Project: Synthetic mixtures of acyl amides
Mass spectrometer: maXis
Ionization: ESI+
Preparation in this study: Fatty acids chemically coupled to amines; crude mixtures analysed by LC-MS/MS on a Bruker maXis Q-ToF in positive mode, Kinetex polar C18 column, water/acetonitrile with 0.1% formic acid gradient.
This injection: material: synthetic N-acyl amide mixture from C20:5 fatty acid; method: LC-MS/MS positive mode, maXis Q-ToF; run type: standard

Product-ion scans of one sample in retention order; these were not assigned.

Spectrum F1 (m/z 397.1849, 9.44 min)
95.061 66
112.089 100
123.041 60
123.083 54
163.072 37
193.084 74
197.123 41
209.077 80
214.177 30
223.097 48
237.110 70
267.120 56
335.189 31
395.207 59

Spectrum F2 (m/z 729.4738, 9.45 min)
123.045 4
181.082 3
237.109 2
329.158 3
382.255 2
426.298 10
427.303 4
449.311 3
504.370 2
543.395 2
622.448 5
665.493 2
693.496 100
694.499 40
695.506 13
726.516 7
727.514 7
729.475 60

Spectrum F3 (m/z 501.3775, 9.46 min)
93.071 3
123.042 7
123.082 5
179.064 4
179.105 3
181.084 9
182.088 4
197.080 5
209.081 5
221.116 3
223.088 4
237.108 5
267.119 3
271.109 3
369.194 3
499.251 7
499.387 6
501.377 100

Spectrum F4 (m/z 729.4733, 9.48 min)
237.113 1
424.289 1
426.298 5
427.302 2
449.316 3
503.362 2
543.389 2
556.402 1
621.440 2
622.443 5
623.450 2
665.500 3
693.497 100
694.500 47
695.503 10
696.507 2
727.360 1
729.473 38

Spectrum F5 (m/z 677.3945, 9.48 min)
91.054 4
123.042 4
131.085 5
325.217 9
339.194 100
340.197 22
341.199 4
357.205 7
371.218 6
372.221 5
375.169 20
376.176 5
377.167 5
641.417 53
642.419 26
643.416 4
674.453 5
677.394 32

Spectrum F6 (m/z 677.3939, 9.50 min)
117.068 6
121.066 7
123.042 5
133.066 8
171.119 5
299.201 6
325.219 6
339.193 100
340.196 20
357.206 8
371.222 6
375.167 8
641.416 63
642.423 32
643.424 8
674.446 6
675.507 6
677.395 26

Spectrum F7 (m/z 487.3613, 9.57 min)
123.042 4
181.083 4
193.090 2
197.079 2
209.080 2
209.119 2
233.119 2
233.158 1
237.108 2
279.121 2
485.350 2
485.384 2
487.361 100

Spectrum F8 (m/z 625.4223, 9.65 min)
123.041 5
137.058 2
181.083 2
197.079 4
209.079 4
221.118 2
237.112 2
281.137 2
295.155 3
323.149 3
331.955 2
351.182 3
540.006 7
558.018 3
622.030 53
623.037 15
623.367 3
625.423 100

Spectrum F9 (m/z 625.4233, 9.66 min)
123.042 6
137.058 4
144.081 2
181.082 5
197.081 3
209.082 3
237.113 4
267.120 3
307.147 2
323.145 3
393.964 2
475.990 2
477.986 2
540.007 10
558.011 3
622.027 58
623.031 19
625.423 100

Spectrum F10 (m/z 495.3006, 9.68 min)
95.086 4
123.042 7
137.053 5
181.083 3
193.085 6
195.101 5
197.078 4
209.080 3
237.112 5
249.148 3
251.085 3
251.124 6
277.147 3
367.174 4
493.232 5
493.280 3
493.329 3
495.301 100

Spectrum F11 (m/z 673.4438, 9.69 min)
123.043 4
131.087 3
137.058 5
144.080 4
153.053 42
181.086 3
193.083 3
237.111 4
325.213 18
326.217 4
339.193 8
354.284 3
371.220 100
372.224 21
375.167 3
641.417 6
671.488 2
673.444 83

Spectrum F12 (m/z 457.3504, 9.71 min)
123.041 11
137.056 4
144.083 3
153.052 2
179.107 2
181.086 6
183.061 4
193.090 3
197.079 5
207.105 4
209.080 4
223.094 2
237.120 2
267.123 3
401.307 3
455.221 3
455.333 3
457.350 100

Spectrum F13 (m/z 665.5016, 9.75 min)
123.042 2
131.086 1
137.057 1
144.082 1
181.083 1
197.076 1
199.148 1
237.109 1
241.160 2
288.231 1
328.259 1
347.200 2
348.199 1
361.178 1
362.177 1
663.325 1
663.465 21
665.503 100

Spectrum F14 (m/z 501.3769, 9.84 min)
121.064 2
123.041 7
137.057 3
179.063 2
181.084 5
195.100 3
209.078 3
223.091 2
235.133 3
237.111 4
239.088 2
251.128 3
253.104 3
253.141 2
295.154 2
369.154 3
499.258 2
501.377 100

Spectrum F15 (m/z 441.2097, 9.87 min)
121.062 24
123.042 100
144.081 52
164.080 19
179.068 20
181.083 24
193.085 24
197.081 29
209.081 21
235.094 21
235.133 20
237.111 33
267.121 37
295.154 26
381.193 22
439.195 23
439.238 29
439.337 26

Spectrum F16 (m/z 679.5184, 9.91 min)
679.518 100

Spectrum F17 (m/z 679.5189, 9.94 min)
679.519 100

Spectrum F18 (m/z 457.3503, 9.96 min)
111.080 2
123.043 3
181.092 2
209.081 3
275.111 2
455.295 3
455.340 3
457.349 100

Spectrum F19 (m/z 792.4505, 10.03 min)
121.065 35
131.085 5
138.091 13
143.085 5
171.116 4
197.132 5
239.180 13
263.181 5
281.192 7
340.191 5
418.236 100
419.240 24
420.251 10
436.247 6
454.211 10
720.462 21
721.465 9
756.435 6

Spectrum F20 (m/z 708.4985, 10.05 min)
88.114 7
123.041 5
131.084 5
143.084 4
145.104 4
195.097 4
199.152 4
209.078 6
251.127 5
255.123 5
311.150 4
351.181 4
368.299 7
406.271 70
407.277 21
408.281 7
706.487 5
708.498 100

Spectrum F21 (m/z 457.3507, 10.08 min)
121.066 4
123.044 6
125.097 3
137.057 3
165.054 2
181.083 3
197.081 3
209.079 2
211.092 4
237.114 3
253.139 2
255.123 4
267.124 4
295.124 2
325.164 3
455.245 3
455.333 3
457.350 100

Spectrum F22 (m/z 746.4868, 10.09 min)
123.043 3
144.078 2
181.086 2
195.100 2
197.078 2
386.304 2
408.288 100
409.288 25
410.296 3
444.267 13
445.272 2
446.260 4
710.512 62
711.515 29
712.518 8
743.526 3
744.549 3
746.488 20

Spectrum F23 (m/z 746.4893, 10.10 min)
123.040 2
144.082 3
181.086 2
195.100 2
197.079 5
329.159 3
381.187 2
408.288 100
409.292 26
410.293 3
444.266 7
446.261 3
710.511 60
711.513 33
712.517 7
743.539 2
744.484 3
746.487 25

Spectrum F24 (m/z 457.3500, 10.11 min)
121.061 3
123.043 3
135.120 3
137.056 3
144.084 3
165.052 2
167.073 2
181.085 6
193.086 3
195.101 5
197.080 4
209.080 4
237.113 3
253.111 2
253.143 2
255.124 2
309.168 2
457.351 100

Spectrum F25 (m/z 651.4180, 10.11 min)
123.042 12
131.085 11
145.103 5
177.087 5
179.107 4
193.084 6
197.079 7
237.112 10
288.233 8
291.121 4
295.157 4
307.152 6
311.150 6
323.144 5
337.167 5
365.199 5
648.479 6
649.450 100

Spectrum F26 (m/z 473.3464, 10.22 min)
123.040 6
137.057 2
163.074 2
181.084 5
195.102 2
197.078 3
209.079 2
267.119 1
295.156 1
311.146 2
471.227 3
471.334 5
473.345 100

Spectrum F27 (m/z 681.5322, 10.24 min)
123.039 1
179.103 1
181.084 1
237.109 1
381.189 1
678.484 2
679.449 1
679.514 2
681.532 100

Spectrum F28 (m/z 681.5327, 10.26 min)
123.042 3
137.057 2
181.084 2
183.062 1
195.096 1
197.080 2
209.075 1
221.116 1
223.095 2
237.110 2
279.123 1
323.146 2
347.195 1
353.150 2
678.481 7
679.459 4
679.513 13
681.533 100

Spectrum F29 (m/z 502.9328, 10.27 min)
95.084 2
121.103 3
123.041 3
131.086 4
133.102 5
137.059 3
145.101 2
159.114 2
223.090 2
237.115 3
344.295 21
345.298 6
346.310 4
358.308 3
415.367 3
432.394 2
501.243 3
501.376 100

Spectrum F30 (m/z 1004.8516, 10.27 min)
221.128 1
344.296 42
345.298 8
346.298 2
358.312 5
414.383 2
415.369 100
416.371 27
417.377 5
432.395 2
700.613 51
701.612 34
702.608 8
703.615 2
718.624 52
719.626 29
720.628 5
1004.855 47

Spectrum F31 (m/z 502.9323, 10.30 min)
93.070 4
95.087 3
105.072 3
107.086 3
109.102 3
117.071 5
123.042 3
131.085 3
145.102 3
181.086 3
193.084 6
344.295 30
345.302 9
346.314 3
358.312 4
415.370 4
501.289 4
501.377 100

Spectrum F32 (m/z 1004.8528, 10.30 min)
137.056 1
185.134 1
344.296 35
345.296 8
346.299 2
358.314 4
415.368 100
416.320 2
416.372 29
417.375 4
463.269 2
700.614 56
701.617 30
702.613 10
718.624 49
719.628 30
720.632 7
1004.855 56

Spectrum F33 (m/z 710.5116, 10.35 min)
123.042 8
137.058 4
183.068 3
195.099 4
197.079 3
207.101 3
219.161 4
235.137 3
237.111 3
253.101 3
295.117 3
379.171 4
408.289 78
409.289 22
410.295 4
707.496 39
708.498 20
710.512 100

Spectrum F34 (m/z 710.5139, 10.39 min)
123.041 8
181.083 3
193.083 4
197.078 5
209.075 3
235.131 4
251.128 5
253.139 3
267.119 5
325.169 4
351.181 4
408.288 66
409.293 19
410.293 4
707.420 4
707.493 42
708.491 21
710.513 100

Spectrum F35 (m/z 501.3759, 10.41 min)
109.066 2
112.111 2
119.085 2
123.041 4
137.058 3
179.070 2
181.083 2
197.080 3
209.078 2
239.129 2
253.102 2
255.123 4
295.153 4
305.161 2
311.149 3
344.296 10
345.299 3
501.377 100

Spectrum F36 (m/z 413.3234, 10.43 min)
121.062 2
123.041 9
163.068 2
167.071 3
179.066 3
181.083 3
209.079 5
217.104 2
223.094 7
225.072 2
255.123 3
411.310 2
413.324 100

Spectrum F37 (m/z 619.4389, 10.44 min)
123.042 2
177.092 2
181.079 2
197.079 4
255.120 3
297.166 1
323.151 2
329.158 2
349.167 2
393.963 2
477.989 3
540.016 4
558.012 2
616.522 2
617.333 3
617.428 4
617.520 3
619.440 100

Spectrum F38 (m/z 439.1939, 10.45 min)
121.065 54
123.043 73
137.058 50
163.074 40
177.086 100
179.068 65
181.083 54
183.061 47
193.086 38
195.097 57
209.078 97
221.117 42
237.110 93
267.124 69
295.152 58
311.151 66
437.211 63
437.261 73

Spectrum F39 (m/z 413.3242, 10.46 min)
111.082 4
123.041 9
179.070 3
179.101 2
195.095 3
209.078 14
211.096 2
223.093 6
237.115 2
251.084 4
251.127 6
281.135 3
295.149 3
344.295 3
411.203 3
411.239 4
411.316 2
413.324 100

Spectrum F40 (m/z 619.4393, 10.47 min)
95.087 1
123.042 2
137.057 4
181.081 2
197.077 2
209.076 2
237.108 1
269.135 1
305.130 1
307.148 2
329.160 3
477.990 2
540.006 4
558.015 2
616.536 2
617.334 3
617.433 3
619.438 100

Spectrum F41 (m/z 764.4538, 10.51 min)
171.117 2
312.230 2
368.296 2
390.277 100
391.281 28
392.284 4
408.289 15
409.291 3
422.303 2
423.305 2
426.254 4
692.502 24
693.505 15
694.506 3
728.479 7
729.482 3
730.488 2
764.455 2

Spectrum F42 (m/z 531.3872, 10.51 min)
123.042 2
137.056 2
181.084 1
195.099 1
209.078 1
209.119 1
211.097 1
251.124 1
279.123 1
349.189 2
399.204 1
473.371 1
528.446 1
529.234 1
529.262 1
529.363 2
529.459 42
531.387 100

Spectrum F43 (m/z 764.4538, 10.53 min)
88.112 2
239.180 1
312.231 2
368.297 2
386.305 2
390.277 100
391.281 25
392.287 3
408.288 9
409.293 2
426.254 4
692.500 21
693.504 9
694.512 2
728.477 9
729.477 4
730.476 3
731.476 1

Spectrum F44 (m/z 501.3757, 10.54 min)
123.042 4
137.058 2
181.083 6
193.084 2
195.098 2
197.082 2
209.073 1
223.094 2
235.130 2
237.110 3
253.103 1
253.142 3
283.111 1
295.156 1
313.172 2
353.154 2
499.269 2
501.376 100

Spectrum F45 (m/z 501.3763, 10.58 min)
122.068 2
123.042 9
137.058 4
179.075 2
179.102 2
181.083 6
182.087 2
193.084 3
197.079 3
235.128 2
237.110 2
251.124 2
253.109 2
255.118 4
295.153 2
369.191 2
499.360 2
501.377 100

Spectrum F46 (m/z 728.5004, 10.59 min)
390.278 1
728.502 100

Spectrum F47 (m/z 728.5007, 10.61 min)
728.501 100

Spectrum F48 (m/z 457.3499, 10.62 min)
121.064 2
123.041 5
138.063 2
179.065 1
181.086 6
183.064 4
197.078 3
207.104 2
209.081 4
235.129 1
237.110 3
251.088 1
255.120 3
269.137 2
295.155 2
455.235 2
455.330 2
457.350 100

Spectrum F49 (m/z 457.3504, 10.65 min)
123.042 9
123.079 1
137.059 5
164.079 1
181.086 3
182.087 1
183.060 1
193.084 3
197.078 3
209.078 3
239.094 3
255.117 2
267.126 2
269.137 2
323.145 1
455.250 2
455.346 2
457.351 100

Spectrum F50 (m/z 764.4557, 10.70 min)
88.112 2
312.229 2
368.296 4
390.278 100
391.281 26
392.286 4
408.288 9
409.292 2
426.255 7
427.257 2
428.254 2
648.512 2
692.501 40
693.506 19
694.508 4
728.479 8
729.481 4
730.475 3

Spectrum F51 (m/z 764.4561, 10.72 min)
239.180 4
312.231 3
368.297 4
390.278 100
391.282 26
392.286 4
408.289 12
409.292 3
426.255 9
427.257 3
428.253 3
648.512 2
692.503 45
693.506 20
694.509 4
728.480 9
729.482 4
730.482 3

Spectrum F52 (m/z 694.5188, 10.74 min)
123.040 9
179.067 4
181.084 4
197.081 5
221.113 6
223.091 4
295.153 3
311.296 27
325.163 5
335.187 4
377.195 7
381.186 3
392.295 100
393.296 32
394.299 4
409.221 4
691.391 3
691.463 3

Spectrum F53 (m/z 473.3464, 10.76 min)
123.044 2
137.058 2
165.052 2
181.082 3
183.059 1
193.084 2
197.072 1
207.099 1
209.080 2
223.094 1
225.121 1
237.110 2
283.118 1
471.332 5
473.346 100

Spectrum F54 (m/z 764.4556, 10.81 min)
88.113 2
239.180 2
312.231 3
368.297 3
390.278 100
391.281 24
392.287 4
408.289 9
409.292 3
426.255 8
427.257 2
428.252 2
692.502 42
693.506 20
694.509 4
728.479 9
729.483 5
730.479 3

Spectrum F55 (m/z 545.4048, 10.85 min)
123.042 4
137.057 2
139.025 1
181.088 2
193.092 1
195.100 2
197.078 2
209.080 2
295.120 1
295.153 2
307.157 2
447.309 1
487.414 1
543.246 1
543.284 1
543.369 2
543.477 3
545.403 100

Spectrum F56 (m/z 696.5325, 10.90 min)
123.043 6
137.061 3
181.085 4
209.080 3
223.093 5
235.128 3
237.116 3
251.129 2
253.102 3
307.150 3
311.146 3
311.292 13
394.308 57
395.311 14
461.304 4
693.480 26
694.476 20
696.532 100

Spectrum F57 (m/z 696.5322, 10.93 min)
123.041 15
137.060 8
181.087 7
197.079 11
209.078 7
235.129 6
239.091 6
251.127 7
265.142 6
269.135 5
295.155 6
307.147 5
311.297 12
394.309 47
395.310 14
693.474 56
694.480 33
696.532 100

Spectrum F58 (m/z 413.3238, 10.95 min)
123.042 7
179.103 3
181.083 3
191.070 3
197.081 2
209.085 6
211.095 3
223.095 5
251.087 3
267.120 2
281.104 3
411.223 4
411.265 3
413.325 100

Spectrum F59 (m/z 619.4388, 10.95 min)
123.041 3
161.092 1
179.105 1
191.069 1
193.086 1
195.098 2
237.113 2
291.123 1
305.212 1
313.164 2
329.160 2
351.146 1
540.016 1
557.449 1
616.545 2
617.333 1
617.420 3
619.439 100

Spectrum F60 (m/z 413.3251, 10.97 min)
121.063 3
123.042 8
137.057 2
165.051 2
181.081 3
197.077 4
209.079 6
223.095 4
237.109 3
237.144 2
251.090 2
253.106 3
255.119 2
267.120 2
279.154 2
323.151 2
325.162 3
413.325 100
